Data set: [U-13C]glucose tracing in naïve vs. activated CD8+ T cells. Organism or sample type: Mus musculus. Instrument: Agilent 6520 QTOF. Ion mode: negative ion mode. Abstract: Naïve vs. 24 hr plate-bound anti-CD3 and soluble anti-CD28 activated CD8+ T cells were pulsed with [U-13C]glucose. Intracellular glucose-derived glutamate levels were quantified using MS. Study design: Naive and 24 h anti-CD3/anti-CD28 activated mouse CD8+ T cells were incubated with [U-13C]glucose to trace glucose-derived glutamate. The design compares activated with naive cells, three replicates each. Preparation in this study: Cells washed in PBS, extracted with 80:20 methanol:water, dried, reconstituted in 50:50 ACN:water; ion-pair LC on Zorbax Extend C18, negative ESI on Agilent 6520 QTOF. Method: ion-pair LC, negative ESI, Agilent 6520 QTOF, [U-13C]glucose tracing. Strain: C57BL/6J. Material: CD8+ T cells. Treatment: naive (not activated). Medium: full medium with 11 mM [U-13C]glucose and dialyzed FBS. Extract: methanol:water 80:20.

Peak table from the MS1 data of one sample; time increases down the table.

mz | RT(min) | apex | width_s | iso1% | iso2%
423.009 | 2.42 | 1.5e3 | 5 | - | -
305.012 | 2.42 | 1.4e3 | 13 | - | -
489.020 | 2.42 | 1.1e3 | 4 | - | -
347.005 | 2.42 | 1.1e3 | 10 | - | -
351.010 | 2.43 | 1.5e3 | 16 | - | -
369.012 | 2.43 | 1.1e3 | 3 | - | -
303.005 | 2.43 | 1.1e3 | 3 | - | -
299.002 | 2.43 | 1.1e3 | 4 | - | -
251.005 | 2.44 | 1.2e3 | 19 | - | -
327.003 | 2.44 | 1.4e3 | 11 | - | -
180.990 | 2.44 | 1.3e3 | 4 | - | -
381.010 | 2.44 | 1.1e3 | 3 | - | -
373.009 | 2.44 | 2.1e3 | 17 | - | -
351.005 | 2.44 | 1.8e3 | 6 | - | -
403.011 | 2.44 | 1.2e3 | 11 | - | -
431.009 | 2.44 | 1.2e3 | 7 | - | -
425.011 | 2.44 | 1.2e3 | 17 | - | -
218.992 | 2.45 | 1.5e3 | 2 | - | -
132.922 | 2.45 | 1.1e3 | 10 | - | -
421.012 | 2.46 | 1.2e3 | 2 | - | -
423.014 | 2.46 | 1.2e3 | 2 | - | -
415.014 | 2.46 | 1.4e3 | 17 | - | -
244.997 | 2.46 | 2.0e3 | 2 | - | -
357.004 | 2.46 | 1.7e3 | 2 | - | -
317.002 | 2.46 | 1.3e3 | 7 | - | -
469.020 | 2.46 | 1.3e3 | 21 | - | -
399.017 | 2.46 | 1.2e3 | 2 | - | -
377.008 | 2.46 | 1.2e3 | 11 | - | -
303.005 | 2.46 | 1.1e3 | 1 | - | -
327.000 | 2.47 | 1.5e3 | 1 | - | -
337.012 | 2.47 | 1.5e3 | 4 | - | -
389.008 | 2.47 | 1.4e3 | 7 | - | -
379.007 | 2.47 | 1.4e3 | 1 | - | -
381.002 | 2.47 | 1.3e3 | 2 | - | -
433.014 | 2.47 | 1.3e3 | 11 | - | -
146.971 | 2.47 | 1.5e3 | 1 | - | -
385.009 | 2.47 | 1.3e3 | 12 | - | -
411.012 | 2.47 | 1.2e3 | 4 | - | -
473.011 | 2.48 | 1.4e3 | 15 | - | -
274.998 | 2.48 | 1.4e3 | 16 | - | -
353.010 | 2.48 | 1.2e3 | 14 | - | -
311.001 | 2.48 | 1.1e3 | 3 | - | -
409.009 | 2.48 | 1.1e3 | 6 | - | -
305.014 | 2.49 | 1.3e3 | 2 | - | -
359.008 | 2.49 | 1.3e3 | 2 | - | -
329.000 | 2.49 | 1.2e3 | 7 | - | -
283.007 | 2.49 | 1.3e3 | 1 | - | -
327.006 | 2.49 | 1.3e3 | 2 | - | -
335.006 | 2.50 | 1.3e3 | 6 | - | -
236.994 | 2.50 | 1.2e3 | 5 | - | -
367.011 | 2.50 | 1.1e3 | 21 | - | -
257.000 | 2.50 | 1.1e3 | 5 | - | -
369.008 | 2.51 | 1.4e3 | 6 | - | -
419.017 | 2.51 | 1.2e3 | 1 | - | -
397.008 | 2.51 | 1.1e3 | 1 | - | -
401.014 | 2.51 | 1.4e3 | 7 | - | -
371.011 | 2.51 | 1.2e3 | 6 | - | -
385.003 | 2.51 | 1.2e3 | 2 | - | -
345.003 | 2.51 | 1.1e3 | 2 | - | -
303.005 | 2.51 | 1.1e3 | 6 | - | -
264.996 | 2.51 | 1.9e3 | 11 | - | -
281.000 | 2.51 | 1.4e3 | 15 | - | -
489.014 | 2.51 | 1.2e3 | 6 | - | -
323.010 | 2.52 | 2.1e3 | 48 | 16 | -
363.008 | 2.52 | 1.4e3 | 21 | - | -
445.012 | 2.52 | 1.3e3 | 14 | - | -
246.997 | 2.53 | 1.4e3 | 2 | - | -
256.997 | 2.53 | 1.3e3 | 6 | - | -
367.009 | 2.53 | 1.1e3 | 4 | - | -
277.001 | 2.53 | 1.9e3 | 2 | - | -
321.009 | 2.53 | 1.7e3 | 3 | - | -
305.010 | 2.53 | 1.3e3 | 4 | - | -
299.006 | 2.53 | 1.2e3 | 6 | - | -
457.013 | 2.53 | 1.3e3 | 9 | - | -
443.009 | 2.54 | 1.1e3 | 3 | - | -
419.017 | 2.54 | 1.5e3 | 6 | - | -
455.013 | 2.54 | 1.5e3 | 13 | - | -
251.005 | 2.54 | 1.1e3 | 6 | - | -
273.015 | 2.55 | 1.6e3 | 6 | - | -
339.008 | 2.55 | 1.6e3 | 5 | - | -
319.005 | 2.55 | 1.5e3 | 28 | - | -
421.016 | 2.55 | 1.4e3 | 9 | - | -
399.012 | 2.55 | 1.4e3 | 7 | - | -
345.008 | 2.56 | 1.3e3 | 1 | - | -
333.009 | 2.56 | 1.3e3 | 14 | - | -
247.001 | 2.56 | 1.5e3 | 14 | - | -
287.004 | 2.56 | 1.3e3 | 7 | - | -
369.007 | 2.56 | 1.3e3 | 4 | - | -
223.012 | 2.56 | 1.2e3 | 19 | - | -
253.003 | 2.57 | 1.3e3 | 4 | - | -
225.005 | 2.57 | 1.2e3 | 2 | - | -
236.995 | 2.57 | 1.2e3 | 4 | - | -
278.993 | 2.57 | 1.4e3 | 3 | - | -
381.007 | 2.57 | 1.4e3 | 11 | - | -
371.007 | 2.57 | 1.3e3 | 3 | - | -
407.009 | 2.57 | 1.3e3 | 19 | - | -
469.015 | 2.57 | 1.2e3 | 3 | - | -
463.011 | 2.57 | 1.1e3 | 2 | - | -
301.006 | 2.58 | 1.9e3 | 12 | - | -
303.010 | 2.58 | 1.2e3 | 7 | - | -
239.001 | 2.58 | 1.1e3 | 7 | - | -
133.050 | 2.58 | 1.1e3 | 12 | - | -
413.017 | 2.58 | 1.1e3 | 2 | - | -
144.996 | 2.58 | 2.8e3 | 24 | - | -
241.009 | 2.58 | 2.3e3 | 2 | - | -
268.999 | 2.58 | 1.8e3 | 26 | - | -
127.003 | 2.58 | 1.1e3 | 16 | - | -
425.007 | 2.58 | 1.1e3 | 3 | - | -
299.004 | 2.59 | 1.4e3 | 19 | - | -
333.010 | 2.59 | 1.3e3 | 2 | - | -
395.006 | 2.59 | 1.3e3 | 5 | - | -
389.012 | 2.59 | 1.2e3 | 2 | - | -
212.999 | 2.59 | 1.1e3 | 2 | - | -
176.999 | 2.59 | 2.1e3 | 23 | - | -
273.013 | 2.59 | 1.6e3 | 5 | - | -
307.004 | 2.59 | 1.6e3 | 17 | - | -
263.001 | 2.59 | 1.4e3 | 8 | - | -
397.008 | 2.59 | 1.1e3 | 4 | - | -
292.999 | 2.59 | 1.1e3 | 11 | - | -
276.997 | 2.59 | 2.3e3 | 9 | - | -
327.000 | 2.59 | 1.7e3 | 5 | - | -
255.013 | 2.59 | 1.1e3 | 5 | - | -
351.007 | 2.60 | 1.5e3 | 5 | - | -
385.013 | 2.60 | 1.2e3 | 3 | - | -
315.008 | 2.60 | 1.2e3 | 3 | - | -
209.005 | 2.60 | 2.2e3 | 43 | - | -
379.001 | 2.60 | 1.8e3 | 11 | - | -
489.012 | 2.60 | 1.1e3 | 5 | - | -
383.015 | 2.60 | 1.1e3 | 1 | - | -
114.992 | 2.61 | 2.8e3 | 52 | - | -
341.007 | 2.61 | 2.2e3 | 26 | - | -
294.995 | 2.61 | 1.7e3 | 2 | - | -
471.016 | 2.61 | 1.2e3 | 37 | - | -
467.017 | 2.61 | 1.2e3 | 10 | - | -
347.003 | 2.61 | 1.1e3 | 3 | - | -
205.002 | 2.61 | 1.1e3 | 2 | - | -
323.012 | 2.61 | 1.8e3 | 3 | - | -
319.001 | 2.61 | 1.8e3 | 2 | - | -
411.007 | 2.61 | 1.3e3 | 11 | - | -
257.003 | 2.61 | 1.3e3 | 3 | - | -
481.011 | 2.61 | 1.2e3 | 21 | - | -
339.007 | 2.61 | 1.8e3 | 12 | - | -
305.011 | 2.61 | 1.4e3 | 6 | - | -
429.010 | 2.61 | 1.1e3 | 5 | - | -
403.012 | 2.61 | 1.1e3 | 6 | - | -
405.013 | 2.62 | 1.8e3 | 24 | - | -
393.007 | 2.62 | 1.7e3 | 41 | - | -
329.000 | 2.62 | 1.3e3 | 7 | - | -
252.997 | 2.62 | 1.1e3 | 5 | - | -
180.988 | 2.62 | 2.1e3 | 13 | - | -
301.006 | 2.62 | 1.5e3 | 4 | - | -
294.999 | 2.62 | 1.5e3 | 8 | - | -
331.003 | 2.62 | 1.5e3 | 19 | - | -
161.044 | 2.62 | 1.3e3 | 7 | - | -
283.006 | 2.62 | 1.2e3 | 7 | - | -
289.008 | 2.63 | 1.4e3 | 19 | - | -
218.993 | 2.63 | 1.8e3 | 25 | - | -
439.014 | 2.63 | 1.4e3 | 22 | - | -
451.015 | 2.63 | 1.3e3 | 10 | - | -
397.010 | 2.63 | 1.2e3 | 2 | - | -
449.015 | 2.63 | 1.2e3 | 22 | - | -
407.007 | 2.63 | 1.2e3 | 3 | - | -
319.007 | 2.64 | 1.4e3 | 3 | - | -
367.009 | 2.64 | 1.4e3 | 11 | - | -
421.011 | 2.64 | 1.3e3 | 3 | - | -
287.002 | 2.64 | 1.2e3 | 2 | - | -
383.007 | 2.64 | 1.2e3 | 1 | - | -
463.014 | 2.64 | 1.1e3 | 2 | - | -
441.010 | 2.64 | 1.2e3 | 13 | - | -
347.007 | 2.65 | 1.1e3 | 1 | - | -
278.994 | 2.65 | 1.4e3 | 7 | - | -
399.014 | 2.65 | 1.3e3 | 13 | - | -
395.010 | 2.65 | 1.2e3 | 4 | - | -
333.009 | 2.66 | 1.5e3 | 17 | - | -
150.999 | 2.66 | 1.3e3 | 20 | - | -
269.001 | 2.66 | 1.8e3 | 7 | - | -
280.998 | 2.66 | 1.4e3 | 11 | - | -
369.008 | 2.66 | 1.4e3 | 6 | - | -
435.013 | 2.66 | 1.3e3 | 18 | - | -
385.008 | 2.66 | 1.3e3 | 3 | - | -
311.004 | 2.66 | 1.3e3 | 21 | - | -
329.004 | 2.66 | 1.2e3 | 2 | - | -
267.000 | 2.66 | 1.1e3 | 2 | - | -
489.016 | 2.66 | 1.2e3 | 8 | - | -
294.994 | 2.67 | 1.5e3 | 3 | - | -
345.005 | 2.67 | 1.3e3 | 6 | - | -
343.006 | 2.67 | 2.0e3 | 50 | - | -
344.999 | 2.67 | 1.4e3 | 3 | - | -
357.005 | 2.68 | 1.8e3 | 8 | - | -
349.007 | 2.68 | 1.4e3 | 15 | - | -
467.011 | 2.68 | 1.4e3 | 3 | - | -
287.006 | 2.68 | 1.2e3 | 2 | - | -
485.018 | 2.68 | 1.1e3 | 9 | - | -
319.002 | 2.68 | 1.7e3 | 13 | - | -
409.005 | 2.68 | 1.3e3 | 2 | - | -
186.004 | 2.68 | 1.1e3 | 4 | - | -
387.016 | 2.69 | 1.4e3 | 9 | - | -
453.011 | 2.69 | 1.3e3 | 2 | - | -
421.017 | 2.69 | 1.2e3 | 4 | - | -
423.008 | 2.69 | 1.8e3 | 28 | - | -
